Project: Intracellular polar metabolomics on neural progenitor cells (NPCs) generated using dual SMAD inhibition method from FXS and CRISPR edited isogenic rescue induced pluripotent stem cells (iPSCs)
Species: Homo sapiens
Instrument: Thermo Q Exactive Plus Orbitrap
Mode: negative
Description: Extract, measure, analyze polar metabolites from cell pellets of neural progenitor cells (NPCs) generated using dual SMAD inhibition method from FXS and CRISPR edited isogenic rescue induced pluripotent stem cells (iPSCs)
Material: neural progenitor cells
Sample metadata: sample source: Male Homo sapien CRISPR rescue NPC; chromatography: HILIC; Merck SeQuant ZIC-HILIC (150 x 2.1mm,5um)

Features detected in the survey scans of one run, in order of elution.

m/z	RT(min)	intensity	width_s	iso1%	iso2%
95.060	3.75	9.0e4	6	-	-
106.036	3.75	8.9e4	22	-	-
149.082	3.75	8.8e4	13	-	-
125.071	3.75	8.8e4	6	-	-
219.088	3.75	8.6e4	46	-	-
175.025	3.75	8.4e4	10	-	-
154.014	3.75	8.2e4	19	-	-
160.070	3.75	7.6e4	24	-	-
166.050	3.80	2.6e5	27	-	-
134.972	3.80	7.4e4	11	-	-
76.003	3.87	3.2e5	6	-	-
126.055	3.87	1.1e5	126	-	-
127.003	3.87	1.0e5	23	-	-
73.016	3.87	8.4e4	7	-	-
154.086	3.87	7.3e4	73	-	-
145.013	3.92	2.1e5	16	-	-
152.034	3.92	9.2e4	171	-	-
139.039	3.92	9.1e4	47	-	-
136.990	3.94	1.2e5	37	-	-
114.055	3.97	3.8e5	23	-	-
163.025	3.97	1.1e5	20	-	-
170.081	3.97	6.9e4	13	-	-
149.054	3.99	9.0e4	6	-	-
215.057	3.99	7.6e4	9	-	-
206.068	3.99	7.5e4	7	-	-
120.065	4.01	4.4e5	293	-	-
84.044	4.01	1.6e5	24	-	-
193.036	4.01	1.4e5	20	-	-
194.939	4.01	1.4e5	89	-	-
335.989	4.01	1.2e5	17	-	-
132.867	4.01	8.9e4	37	-	-
210.931	4.04	1.1e5	68	-	-
187.108	4.04	9.5e4	32	-	-
155.946	4.06	2.0e5	105	-	-
286.912	4.06	1.3e5	95	-	-
234.921	4.06	1.0e5	67	-	-
252.088	4.06	9.2e4	26	-	-
189.041	4.06	8.5e4	34	-	-
164.018	4.06	8.0e4	13	-	-
174.954	4.09	3.1e5	108	-	-
76.003	4.09	2.9e5	9	-	-
94.003	4.09	2.5e5	9	-	-
156.943	4.09	1.5e5	99	-	-
97.003	4.09	1.3e5	22	-	-
100.998	4.09	1.3e5	7	-	-
137.071	4.09	1.0e5	52	-	-
146.046	4.09	1.0e5	37	-	-
84.019	4.09	1.0e5	6	-	-
79.029	4.09	1.0e5	19	-	-
92.032	4.09	7.9e4	24	-	-
119.043	4.09	7.9e4	23	-	-
154.061	4.09	7.1e4	14	-	-
173.957	4.11	4.8e5	108	16	-
292.892	4.11	2.8e5	72	-	-
178.061	4.11	1.6e5	60	-	-
233.924	4.11	1.5e5	69	-	-
172.070	4.11	1.1e5	36	-	-
123.030	4.11	1.0e5	27	-	-
165.041	4.11	9.6e4	59	-	-
115.029	4.11	9.2e4	29	-	-
123.066	4.11	9.1e4	9	-	-
217.073	4.11	8.8e4	27	-	-
152.082	4.11	6.9e4	7	-	-
165.066	4.13	7.9e4	34	-	-
258.100	4.13	7.2e4	9	-	-
310.902	4.16	1.8e5	68	-	-
151.061	4.16	1.4e5	17	-	-
144.019	4.16	8.1e4	17	-	-
143.070	4.16	7.7e4	68	-	-
220.028	4.16	7.4e4	10	-	-
201.088	4.18	1.8e5	20	-	-
189.033	4.21	2.1e5	16	-	-
149.071	4.21	8.0e4	10	-	-
305.978	4.23	7.0e5	10	-	-
220.101	4.23	1.2e5	14	-	-
187.098	4.23	8.8e4	43	-	-
186.041	4.23	8.7e4	19	-	-
383.956	4.23	1.3e5	9	31	10
104.024	4.25	1.4e5	16	-	-
306.977	4.25	9.3e4	9	10	-
307.974	4.25	8.7e4	9	-	-
135.038	4.25	8.1e4	10	-	-
94.971	4.28	6.5e5	16	-	-
98.035	4.28	1.6e5	23	-	-
79.956	4.28	1.5e5	87	-	-
100.998	4.28	1.5e5	6	-	-
140.045	4.28	1.4e5	43	-	-
137.046	4.28	1.4e5	6	-	-
287.015	4.28	1.4e5	9	9	-
94.040	4.28	1.4e5	16	-	-
155.045	4.28	1.3e5	20	-	-
134.007	4.28	1.2e5	13	-	-
187.073	4.28	1.0e5	9	-	-
96.044	4.28	1.0e5	135	-	-
141.066	4.28	1.0e5	77	-	-
84.019	4.28	9.7e4	6	-	-
103.002	4.28	8.8e4	7	-	-
121.003	4.28	8.7e4	9	-	-
126.030	4.28	7.7e4	9	-	-
174.041	4.28	7.1e4	17	-	-
249.055	4.30	2.9e5	24	18	-
112.970	4.30	1.2e5	13	-	-
189.004	4.30	7.7e4	19	-	-
217.119	4.30	7.6e4	11	-	-
373.105	4.31	1.3e5	11	14	-
80.964	4.35	7.7e5	112	-	-
108.032	4.35	1.4e5	22	-	-
155.001	4.35	7.9e4	6	-	-
160.007	4.37	9.6e4	19	-	-
138.055	4.37	7.7e4	26	-	-
218.113	4.40	4.5e5	6	-	-
281.099	4.40	2.5e5	21	3	-
236.093	4.40	1.0e5	32	-	-
318.029	4.42	2.3e5	23	16	-
321.081	4.42	1.3e5	19	-	-
154.086	4.42	7.0e4	30	-	-
460.200	4.42	1.1e5	19	18	-
240.085	4.44	4.3e5	24	8	-
445.200	4.44	1.3e5	14	24	-
262.067	4.44	1.0e5	25	-	-
78.958	4.44	8.3e4	47	-	-
456.236	4.44	7.8e4	26	21	-
322.077	4.45	4.0e5	19	-	-
393.071	4.45	1.7e5	33	-	-
429.192	4.45	7.7e4	23	22	-
544.296	4.45	7.3e4	24	24	-
73.028	4.47	5.8e5	36	-	-
459.197	4.47	5.8e5	17	-	-
79.029	4.47	1.5e5	7	-	-
137.046	4.47	1.4e5	7	-	-
170.046	4.47	1.1e5	10	-	-
137.071	4.47	1.1e5	9	-	-
212.057	4.47	1.0e5	7	-	-
141.030	4.47	8.5e4	6	-	-
84.019	4.47	7.7e4	6	-	-
117.055	4.47	7.6e4	13	-	-
309.113	4.47	1.2e5	24	14	7
530.280	4.47	7.0e4	27	-	-
101.023	4.49	6.3e5	52	-	-
219.100	4.49	2.8e5	24	-	-
400.055	4.49	1.9e5	21	-	-
254.080	4.49	1.3e5	30	-	-
84.027	4.49	1.1e5	9	-	-
121.059	4.49	7.5e4	11	-	-
208.976	4.49	7.3e4	7	-	-
153.055	4.49	7.1e4	16	-	-
180.041	4.52	1.5e5	26	-	-
157.086	4.52	9.9e4	63	-	-
139.039	4.52	7.0e4	19	-	-
202.108	4.54	1.3e5	31	-	-
218.208	4.54	1.2e5	10	-	-
243.081	4.56	2.5e5	20	-	-
84.950	4.59	6.0e5	13	-	-
172.070	4.59	1.4e5	19	-	-
212.057	4.59	1.3e5	21	-	-
231.099	4.59	8.9e4	16	-	-
197.083	4.59	8.5e4	9	-	-
190.061	4.59	8.2e4	7	-	-
302.066	4.59	8.0e4	9	-	-
251.079	4.61	5.3e5	18	11	-
470.046	4.61	3.6e5	35	-	-
122.071	4.61	1.2e5	19	-	-
211.073	4.63	2.4e5	21	-	-
182.046	4.63	2.0e5	13	-	-
243.100	4.63	1.8e5	14	-	-
115.014	4.63	1.6e5	20	-	-
118.003	4.63	1.6e5	39	-	-
229.084	4.63	1.6e5	13	-	-
158.054	4.63	1.3e5	17	-	-
269.116	4.63	1.3e5	4	-	-
147.055	4.63	1.3e5	21	-	-
115.029	4.63	1.2e5	11	-	-
244.084	4.63	1.2e5	20	-	-
131.043	4.63	1.2e5	10	-	-
165.041	4.63	1.2e5	20	-	-
136.039	4.63	1.2e5	40	-	-
95.060	4.63	1.1e5	9	-	-
207.088	4.63	1.1e5	10	-	-
119.043	4.63	1.1e5	13	-	-
219.088	4.63	1.0e5	36	-	-
175.025	4.63	8.7e4	60	-	-
131.060	4.63	8.5e4	7	-	-
174.041	4.63	7.3e4	21	-	-
124.014	4.63	7.0e4	9	-	-
216.052	4.63	7.0e4	9	-	-
108.019	4.66	6.2e5	21	-	-
148.006	4.66	2.1e5	20	-	-
190.017	4.66	1.2e5	19	-	-
100.003	4.66	1.1e5	31	-	-
84.027	4.66	9.8e4	10	-	-
189.041	4.66	9.7e4	10	-	-
154.086	4.66	8.5e4	24	-	-
137.071	4.66	7.8e4	24	-	-
126.030	4.66	7.8e4	10	-	-
394.065	4.66	6.9e4	33	-	-
107.036	4.68	1.7e5	7	-	-
154.983	4.68	1.6e5	116	-	-
97.003	4.68	1.3e5	19	-	-
84.019	4.68	9.6e4	10	-	-
452.036	4.68	9.6e4	36	26	-
471.047	4.68	8.5e4	34	-	-
153.066	4.68	7.7e4	13	-	-
76.003	4.71	3.8e5	7	-	-
115.050	4.71	1.4e5	10	-	-
104.024	4.71	1.3e5	19	-	-
94.040	4.71	1.3e5	20	-	-
144.019	4.71	1.2e5	7	-	-
137.046	4.71	1.1e5	10	-	-
100.998	4.71	1.1e5	7	-	-
172.051	4.71	1.0e5	19	-	-
170.046	4.71	1.0e5	6	-	-
215.093	4.71	9.7e4	14	-	-
76.987	4.71	8.2e4	9	-	-
92.032	4.71	8.0e4	9	-	-
187.081	4.71	7.6e4	14	-	-
122.054	4.71	7.5e4	13	-	-
181.050	4.73	7.9e5	19	11	-
93.033	4.73	5.8e5	67	-	-
462.174	4.73	1.9e5	11	-	-
136.990	4.73	9.8e4	40	-	-
123.030	4.73	9.5e4	20	-	-
141.029	4.73	8.7e4	6	-	-
220.083	4.73	8.5e4	9	-	-
93.044	4.73	7.9e4	20	-	-
163.039	4.73	7.7e4	16	-	-
206.068	4.73	7.4e4	7	-	-
89.042	4.75	8.0e4	26	-	-
405.165	4.78	8.4e4	10	18	-
190.072	4.80	7.7e5	23	-	-
144.029	4.80	1.9e5	26	-	-
178.017	4.80	1.4e5	17	-	-
103.998	4.80	1.2e5	97	-	-
103.002	4.80	9.9e4	13	-	-
126.027	4.80	8.6e4	50	-	-
281.036	4.80	8.1e4	13	-	-
216.088	4.83	5.2e5	29	-	-
147.044	4.83	4.3e5	14	-	-
94.989	4.83	4.1e5	17	-	-
243.062	4.83	3.9e5	14	14	-
408.141	4.83	1.4e5	10	-	-
115.029	4.83	9.3e4	11	-	-
204.064	4.83	8.9e4	11	-	-
111.044	4.83	7.8e4	9	-	-
351.133	4.85	2.3e5	13	-	-
205.072	4.85	1.6e5	13	-	-
158.035	4.85	1.5e5	13	-	-
104.024	4.85	1.1e5	11	-	-
180.066	4.85	1.0e5	16	-	-
154.061	4.85	7.9e4	11	-	-
95.060	4.85	7.7e4	11	-	-
92.032	4.85	7.4e4	11	-	-
149.054	4.85	7.1e4	6	-	-
191.075	4.85	7.1e4	14	-	-
108.019	4.87	5.7e5	13	-	-
135.030	4.87	2.9e5	13	-	-
135.970	4.87	2.9e5	178	-	-
76.003	4.87	2.7e5	13	-	-
120.019	4.87	2.1e5	13	-	-
97.003	4.87	1.3e5	11	-	-
115.014	4.87	1.2e5	10	-	-
144.066	4.87	1.2e5	43	-	-
172.070	4.87	1.0e5	11	-	-
122.071	4.87	1.0e5	16	-	-
192.066	4.87	9.4e4	16	-	-
218.068	4.87	9.3e4	20	-	-
100.998	4.87	9.3e4	6	-	-
96.044	4.87	8.1e4	16	-	-
144.019	4.87	7.6e4	10	-	-
123.066	4.87	7.4e4	6	-	-
72.008	4.87	7.3e4	16	-	-
416.015	4.88	7.0e4	15	23	-
115.002	4.90	4.5e5	152	-	-
94.003	4.90	2.5e5	13	-	-
239.140	4.90	2.4e5	166	-	-
166.017	4.90	1.9e5	89	-	-
279.039	4.90	1.7e5	13	-	-
79.956	4.90	1.5e5	30	-	-
401.204	4.90	1.3e5	20	-	-
145.991	4.90	1.2e5	17	-	-
94.040	4.90	9.9e4	6	-	-
121.003	4.90	9.7e4	30	-	-
195.905	4.90	8.7e4	41	-	-
236.105	4.90	7.7e4	33	-	-
132.019	4.92	1.4e5	29	-	-
267.066	4.92	1.3e5	24	9	-
150.041	4.92	1.1e5	106	-	-
105.018	4.92	8.4e4	21	-	-
233.924	4.92	2.1e5	27	-	-
150.022	4.94	1.3e5	16	-	-
94.991	4.97	1.2e5	24	-	-
117.045	4.97	1.2e5	16	-	-
176.046	4.97	1.1e5	19	-	-
137.046	4.97	1.1e5	11	-	-
172.051	4.97	1.0e5	16	-	-
370.869	4.97	9.6e4	27	-	-
197.082	4.97	8.1e4	6	-	-
165.066	4.97	7.7e4	17	-	-
158.054	4.97	7.1e4	10	-	-
139.039	4.97	7.1e4	14	-	-
292.140	4.97	7.0e4	17	-	-
310.902	4.99	3.2e5	24	-	-
170.996	5.02	5.5e5	156	-	-
292.892	5.02	4.8e5	24	-	-
154.050	5.02	9.5e4	39	-	-
311.902	5.02	8.2e4	24	-	-
251.105	5.04	1.1e5	45	-	-
74.023	5.06	6.6e5	24	-	-
174.954	5.06	4.3e5	33	-	-
208.934	5.06	3.0e5	24	-	-
191.019	5.06	1.6e5	31	-	-
412.004	5.06	1.5e5	14	37	-
142.040	5.06	1.3e5	23	-	-
91.039	5.06	7.4e4	7	-	-
96.976	5.09	5.7e5	60	-	-
199.037	5.09	5.7e5	16	-	-
286.912	5.09	1.8e5	24	-	-
334.027	5.09	1.7e5	11	-	-
210.931	5.09	1.4e5	24	-	-
250.039	5.09	1.1e5	17	-	-
293.891	5.09	9.6e4	26	-	-
143.070	5.09	8.2e4	24	-	-
172.070	5.09	7.5e4	9	-	-
288.909	5.09	7.1e4	24	-	-
226.083	5.09	3.5e5	14	-	-
192.087	5.11	7.0e5	34	-	-
173.957	5.11	6.7e5	29	20	-
162.022	5.11	5.7e5	13	-	-
155.946	5.11	2.8e5	27	-	-
72.992	5.11	2.1e5	63	-	-
234.921	5.11	1.8e5	19	-	-
70.028	5.11	1.3e5	14	-	-
93.044	5.11	9.3e4	16	-	-
156.066	5.11	7.4e4	14	-	-
135.030	5.14	2.9e5	24	-	-
191.049	5.14	2.3e5	14	-	-
156.943	5.14	2.2e5	23	-	-
194.939	5.14	2.1e5	33	-	-
406.903	5.14	1.9e5	40	-	-
180.077	5.14	1.4e5	16	-	-
271.975	5.14	1.1e5	9	13	-
97.181	5.14	7.9e4	16	-	-
348.953	5.14	7.9e4	9	11	-
270.976	5.14	6.6e5	11	-	-
288.986	5.14	4.2e5	10	-	-
221.012	5.16	8.0e5	11	6	6
251.071	5.16	3.0e5	11	-	-
269.979	5.16	2.0e5	9	-	-
146.054	5.16	1.8e5	9	-	-
192.997	5.16	1.8e5	10	-	-
217.035	5.16	1.5e5	13	-	-
335.989	5.16	1.5e5	11	-	-
94.040	5.16	1.5e5	7	-	-
140.967	5.16	1.5e5	13	-	-
182.046	5.16	1.3e5	14	-	-
174.022	5.16	1.3e5	10	-	-
115.014	5.16	1.2e5	6	-	-
104.024	5.16	1.2e5	9	-	-
140.045	5.16	1.1e5	23	-	-
298.990	5.16	1.1e5	7	-	-
287.990	5.16	1.0e5	12	-	-
175.024	5.16	9.9e4	16	-	-
271.095	5.16	9.8e4	4	-	-
160.070	5.16	9.4e4	11	-	-
121.003	5.16	9.2e4	9	-	-
168.049	5.16	9.1e4	41	-	-
141.066	5.16	8.7e4	23	-	-
336.899	5.16	7.8e4	36	17	-
220.083	5.16	7.4e4	4	-	-
281.115	5.16	7.0e4	36	-	-
152.001	5.18	3.8e5	37	-	-
94.976	5.18	1.3e5	11	-	-
78.958	5.18	1.0e5	51	-	-
294.888	5.18	8.3e4	24	-	-
179.034	5.18	7.5e4	6	-	-
242.068	5.18	7.0e4	6	-	-
304.053	5.21	1.5e5	9	-	-
185.111	5.21	9.4e4	17	-	-
89.050	5.23	3.7e5	10	-	-
89.016	5.23	2.0e5	19	-	-
90.029	5.23	1.2e5	9	-	-
109.003	5.25	4.1e5	138	-	-
134.972	5.25	8.5e4	27	-	-
157.086	5.25	7.5e4	9	-	-
283.164	5.26	7.3e4	7	-	-
391.909	5.28	1.6e5	9	38	-
314.931	5.28	1.0e5	10	9	-
139.039	5.28	9.4e4	9	-	-
141.066	5.28	9.4e4	9	-	-
117.045	5.28	9.0e4	7	-	-
313.931	5.30	7.1e5	10	-	-
235.953	5.30	5.2e5	13	-	-
103.039	5.30	5.1e5	21	-	-
90.970	5.30	1.6e5	56	-	-
315.928	5.30	9.0e4	9	-	-
187.098	5.30	7.3e4	7	-	-
214.073	5.33	3.1e5	10	-	-
119.060	5.33	2.6e5	10	-	-
142.040	5.33	1.6e5	10	-	-
153.029	5.33	1.4e5	14	-	-
203.057	5.33	1.4e5	10	-	-
